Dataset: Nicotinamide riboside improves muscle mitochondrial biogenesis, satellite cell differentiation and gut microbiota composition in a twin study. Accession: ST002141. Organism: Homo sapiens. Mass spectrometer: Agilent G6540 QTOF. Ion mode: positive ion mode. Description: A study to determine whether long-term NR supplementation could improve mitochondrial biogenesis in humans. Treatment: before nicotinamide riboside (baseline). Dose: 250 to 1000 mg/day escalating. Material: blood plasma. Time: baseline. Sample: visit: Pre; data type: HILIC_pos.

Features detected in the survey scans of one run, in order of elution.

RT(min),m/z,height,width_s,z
2.50,336.317,1.0e3,23,-
2.50,352.325,5.3e2,6,-
2.50,453.344,4.5e2,14,-
2.50,170.129,4.0e2,15,-
2.51,466.316,1.6e3,5,1
2.51,488.297,1.5e3,4,1
2.51,158.118,8.6e2,6,-
2.51,203.064,6.2e2,11,-
2.51,498.399,4.5e2,9,-
2.51,257.224,4.3e2,4,-
2.51,294.251,4.1e2,15,-
2.51,410.341,4.0e2,8,-
2.51,150.126,3.9e2,12,-
2.52,430.295,9.0e2,6,-
2.52,513.418,7.8e2,59,-
2.52,409.371,6.8e2,6,-
2.52,425.370,5.6e2,4,-
2.52,79.989,4.8e2,13,-
2.53,448.305,2.0e3,5,-
2.53,136.050,6.7e2,5,-
2.54,195.147,4.5e2,6,-
2.54,153.140,4.3e2,7,-
2.55,260.150,1.9e3,6,-
2.56,440.383,5.2e2,23,-
2.56,708.496,5.1e2,9,-
2.56,193.142,4.8e2,6,-
2.56,156.113,4.4e2,14,-
2.56,266.173,4.4e2,7,-
2.56,222.115,4.1e2,6,-
2.56,396.354,4.1e2,6,-
2.57,377.326,1.1e3,29,-
2.57,157.134,5.3e2,4,-
2.57,288.087,4.5e2,9,-
2.57,472.376,4.2e2,6,-
2.58,359.123,8.1e2,34,-
2.58,158.067,5.8e2,29,-
2.58,174.124,5.7e2,34,-
2.58,386.124,5.7e2,16,-
2.58,142.097,5.2e2,16,-
2.58,490.212,5.1e2,4,-
2.58,210.160,4.5e2,5,-
2.58,338.144,4.4e2,5,-
2.58,356.191,3.9e2,4,-
2.59,259.015,1.1e3,4,-
2.59,302.195,1.0e3,3,-
2.59,114.127,7.9e2,4,-
2.59,325.200,3.9e2,12,-
2.60,64.015,2.4e3,9,-
2.60,122.081,1.5e3,9,-
2.60,190.050,1.2e3,4,-
2.60,322.287,7.7e2,2,-
2.60,528.434,4.7e2,7,-
2.60,300.042,4.3e2,4,-
2.62,114.090,4.9e2,11,-
2.62,385.350,4.6e2,19,-
2.62,256.172,4.3e2,12,-
2.63,226.179,7.6e2,8,-
2.63,283.174,6.1e2,5,-
2.63,161.066,4.5e2,5,-
2.64,266.107,4.3e2,6,-
2.65,199.129,1.0e3,4,-
2.65,266.223,8.3e2,23,-
2.65,364.307,7.0e2,9,-
2.65,193.144,6.0e2,4,-
2.65,62.928,4.0e2,7,-
2.65,141.065,3.9e2,4,-
2.66,276.191,7.7e2,4,-
2.66,213.197,6.1e2,17,-
2.66,172.134,4.8e2,4,-
2.66,169.096,4.0e2,4,-
2.67,209.103,1.7e3,4,-
2.67,231.083,1.5e3,4,-
2.67,664.457,1.2e3,105,-
2.67,299.140,9.6e2,2,-
2.67,226.129,8.2e2,4,-
2.67,330.097,5.1e2,8,-
2.67,410.349,3.9e2,4,-
2.69,114.054,1.2e3,13,-
2.69,195.150,6.2e2,6,-
2.69,162.127,5.1e2,32,-
2.69,210.163,4.8e2,4,-
2.69,111.055,4.1e2,14,-
2.71,557.445,6.5e2,8,-
2.71,196.144,4.7e2,9,-
2.71,313.327,4.1e2,3,-
2.72,347.315,4.9e2,54,-
2.73,234.222,6.4e2,4,-
2.73,109.076,6.3e2,20,-
2.73,181.134,6.0e2,28,-
2.73,277.201,4.3e2,4,-
2.73,682.356,4.0e2,5,-
2.74,227.174,1.2e3,17,-
2.74,660.374,8.1e2,2,-
2.74,192.101,7.1e2,5,-
2.74,679.505,4.0e2,7,-
2.75,199.182,4.3e2,18,-
2.76,565.567,7.2e2,7,-
2.76,168.123,6.2e2,24,-
2.76,659.512,5.3e2,36,-
2.76,522.356,5.1e2,13,-
